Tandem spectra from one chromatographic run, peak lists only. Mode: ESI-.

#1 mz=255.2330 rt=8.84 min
strong (over 25%) | 255.235
weak (up to 25%) | 255.221

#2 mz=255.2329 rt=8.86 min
strong (over 25%) | 255.233

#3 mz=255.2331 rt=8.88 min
strong (over 25%) | 255.233

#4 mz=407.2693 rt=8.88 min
strong (over 25%) | 389.252 / 407.264 / 390.259
weak (up to 25%) | 152.969

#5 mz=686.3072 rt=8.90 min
strong (over 25%) | 641.573

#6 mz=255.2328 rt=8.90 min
strong (over 25%) | 255.231

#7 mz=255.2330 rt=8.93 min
strong (over 25%) | 255.233

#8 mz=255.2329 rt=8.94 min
strong (over 25%) | 255.233
weak (up to 25%) | 237.222

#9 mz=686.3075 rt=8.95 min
strong (over 25%) | 312.294 / 290.073

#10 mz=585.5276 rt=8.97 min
strong (over 25%) | 255.234
weak (up to 25%) | 256.235

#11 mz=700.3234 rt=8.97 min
strong (over 25%) | 312.288 / 641.575 / 264.981

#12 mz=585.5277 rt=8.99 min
strong (over 25%) | 255.233
weak (up to 25%) | 256.236

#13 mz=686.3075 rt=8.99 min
strong (over 25%) | 641.569

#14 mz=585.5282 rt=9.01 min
strong (over 25%) | 255.233
weak (up to 25%) | 256.237

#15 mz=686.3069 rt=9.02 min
strong (over 25%) | 126.906 / 389.253

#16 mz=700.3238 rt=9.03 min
strong (over 25%) | 312.292 / 641.567 / 476.274
weak (up to 25%) | 642.579 / 126.905 / 462.358 / 313.295

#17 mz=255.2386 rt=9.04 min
strong (over 25%) | 237.222 / 107.898

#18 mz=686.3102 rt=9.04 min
strong (over 25%) | 641.571 / 312.294

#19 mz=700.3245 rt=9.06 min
strong (over 25%) | 312.294 / 313.293 / 641.570
weak (up to 25%) | 476.271 / 642.575 / 496.280 / 149.130 / 305.004 / 457.271 / 112.985

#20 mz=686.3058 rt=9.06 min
strong (over 25%) | 641.572

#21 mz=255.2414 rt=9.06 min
strong (over 25%) | 255.233

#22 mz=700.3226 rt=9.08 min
strong (over 25%) | 312.291 / 641.572
weak (up to 25%) | 476.268 / 496.286 / 313.291 / 307.784 / 497.280 / 516.283 / 264.986 / 264.991

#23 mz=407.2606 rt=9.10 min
strong (over 25%) | 389.253 / 407.265 / 390.255
weak (up to 25%) | 152.968

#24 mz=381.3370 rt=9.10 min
strong (over 25%) | 381.337
weak (up to 25%) | 337.341 / 361.018

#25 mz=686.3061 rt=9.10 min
strong (over 25%) | 312.289 / 126.906

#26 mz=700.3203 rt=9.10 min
strong (over 25%) | 312.290 / 641.573 / 476.274
weak (up to 25%) | 496.278 / 313.299 / 456.270 / 516.287

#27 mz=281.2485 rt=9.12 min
strong (over 25%) | 281.249
weak (up to 25%) | 129.665

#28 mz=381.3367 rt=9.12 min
strong (over 25%) | 381.336

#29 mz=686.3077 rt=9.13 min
strong (over 25%) | 312.290

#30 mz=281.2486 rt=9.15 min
strong (over 25%) | 281.248

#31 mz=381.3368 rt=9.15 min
strong (over 25%) | 381.337
weak (up to 25%) | 281.242

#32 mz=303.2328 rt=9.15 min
strong (over 25%) | 303.231
weak (up to 25%) | 219.084 / 126.904

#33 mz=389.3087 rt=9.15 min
strong (over 25%) | 282.251

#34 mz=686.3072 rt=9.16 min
strong (over 25%) | 312.291 / 641.564

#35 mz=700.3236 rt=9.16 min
strong (over 25%) | 312.288 / 516.281 / 496.281 / 641.570 / 476.278 / 313.292
weak (up to 25%) | 426.282 / 126.903 / 264.993 / 311.692

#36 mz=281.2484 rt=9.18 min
strong (over 25%) | 281.249
weak (up to 25%) | 219.345

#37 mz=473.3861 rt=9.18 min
strong (over 25%) | 473.385
weak (up to 25%) | 389.247

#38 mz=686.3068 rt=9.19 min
strong (over 25%) | 312.288 / 126.905 / 641.554 / 264.986

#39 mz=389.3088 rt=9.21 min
strong (over 25%) | 329.285

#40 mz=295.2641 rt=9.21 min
strong (over 25%) | 295.267 / 221.155

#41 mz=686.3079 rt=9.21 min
strong (over 25%) | 641.571 / 312.291 / 476.280 / 642.579

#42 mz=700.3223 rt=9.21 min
strong (over 25%) | 312.291 / 641.573
weak (up to 25%) | 516.288 / 496.282 / 313.292 / 476.274 / 497.283 / 477.274 / 264.990 / 304.998

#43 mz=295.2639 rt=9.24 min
strong (over 25%) | 295.263 / 222.156

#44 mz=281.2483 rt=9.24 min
strong (over 25%) | 281.248

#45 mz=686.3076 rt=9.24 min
strong (over 25%) | 312.291 / 305.998 / 642.572 / 641.577 / 329.268

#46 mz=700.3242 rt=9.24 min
strong (over 25%) | 312.290
weak (up to 25%) | 313.295 / 496.283 / 641.567 / 264.991 / 476.273 / 304.999 / 642.574 / 284.993 / 456.270

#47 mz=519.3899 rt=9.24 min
strong (over 25%) | 473.381

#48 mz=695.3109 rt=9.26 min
strong (over 25%) | 695.316

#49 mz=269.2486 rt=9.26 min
strong (over 25%) | 269.247

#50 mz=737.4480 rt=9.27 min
strong (over 25%) | 737.449

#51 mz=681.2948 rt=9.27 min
strong (over 25%) | 681.295 / 126.904

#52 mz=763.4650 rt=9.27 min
strong (over 25%) | 763.464 / 161.100
weak (up to 25%) | 329.285 / 126.904 / 162.100

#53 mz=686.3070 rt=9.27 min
strong (over 25%) | 312.290 / 641.570 / 313.293 / 496.286

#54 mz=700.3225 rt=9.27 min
strong (over 25%) | 312.291 / 313.295 / 641.576
weak (up to 25%) | 642.580 / 516.286 / 477.278 / 476.279 / 305.005 / 126.905 / 264.990

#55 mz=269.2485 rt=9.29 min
strong (over 25%) | 269.249

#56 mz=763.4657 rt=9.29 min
strong (over 25%) | 763.464
weak (up to 25%) | 161.097

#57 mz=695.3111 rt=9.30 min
strong (over 25%) | 695.314 / 126.904
weak (up to 25%) | 693.649

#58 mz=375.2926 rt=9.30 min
strong (over 25%) | 281.247

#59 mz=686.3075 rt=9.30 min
strong (over 25%) | 312.290 / 641.576

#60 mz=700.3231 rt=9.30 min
strong (over 25%) | 312.290 / 641.575
weak (up to 25%) | 313.299 / 476.272 / 496.279 / 456.269 / 642.573 / 497.288 / 504.598 / 219.027

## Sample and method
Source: Asparagopsis taxiformis
Instrument: Bruker timsTOF
Preparation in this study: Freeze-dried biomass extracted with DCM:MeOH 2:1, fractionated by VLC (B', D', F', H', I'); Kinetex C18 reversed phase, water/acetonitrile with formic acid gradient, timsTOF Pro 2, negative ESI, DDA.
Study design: Seasonal survey of the red alga Asparagopsis taxiformis at Mediterranean sites, linking metabolite profiles to season and seawater temperature. Extracts of gametophytes were separated into crude and vacuum liquid chromatography fractions and profiled by LC-MS/MS.
Time: Fall
Material: gametophyte thalli
Sampling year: 2021
This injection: site: Bat galim
Data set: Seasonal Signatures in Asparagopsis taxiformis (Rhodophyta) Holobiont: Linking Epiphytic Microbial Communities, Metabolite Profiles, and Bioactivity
